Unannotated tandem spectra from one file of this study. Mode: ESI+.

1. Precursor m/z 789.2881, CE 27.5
DOMINANT (over 60%): 379.152. TRACE (up to 5%): 380.155.

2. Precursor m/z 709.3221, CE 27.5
DOMINANT (over 60%): 287.055. MINOR (5 to 25%): 153.018.

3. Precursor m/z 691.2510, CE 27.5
DOMINANT (over 60%): 379.152. MINOR (5 to 25%): 335.089. TRACE (up to 5%): 380.154.

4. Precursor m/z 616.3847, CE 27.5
DOMINANT (over 60%): 274.274. MINOR (5 to 25%): 70.066 88.076 154.984.

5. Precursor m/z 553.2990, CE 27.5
DOMINANT (over 60%): 553.299. TRACE (up to 5%): 81.070 179.071 203.053 255.066 259.079 283.061 286.079 299.091 300.096 301.097 313.071 314.075 315.075 317.199 391.247 433.127.

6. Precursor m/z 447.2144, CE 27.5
DOMINANT (over 60%): 227.032. MAJOR (25 to 60%): 447.215. TRACE (up to 5%): 228.036.

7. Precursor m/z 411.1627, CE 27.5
DOMINANT (over 60%): 411.162. TRACE (up to 5%): 69.034 103.076 127.039 226.118 249.096 260.729 267.107 309.119.

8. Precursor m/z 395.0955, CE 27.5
DOMINANT (over 60%): 395.094. MINOR (5 to 25%): 231.053. TRACE (up to 5%): 65.882 98.976 112.842.

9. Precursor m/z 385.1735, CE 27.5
DOMINANT (over 60%): 212.068.

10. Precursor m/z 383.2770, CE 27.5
DOMINANT (over 60%): 383.277. TRACE (up to 5%): 69.034 79.055 81.070 85.029 91.055 93.070 95.086 105.071 107.086 109.102 119.085 121.101 133.065 135.117 145.101 159.117 175.040 215.106 353.266.

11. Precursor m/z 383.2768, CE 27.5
DOMINANT (over 60%): 383.277. TRACE (up to 5%): 55.055 67.055 69.034 69.071 72.081 79.055 81.034 81.070 85.029 91.055 93.070 95.049 95.086 97.065 105.070 109.102 133.101 137.060 143.086 307.093 337.107 341.032 344.021 351.124 359.045 362.032 365.270.

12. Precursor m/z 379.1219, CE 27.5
DOMINANT (over 60%): 379.121. TRACE (up to 5%): 56.966 98.976.

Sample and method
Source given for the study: Amorpha fruticosa
MS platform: Q Exactive
Title: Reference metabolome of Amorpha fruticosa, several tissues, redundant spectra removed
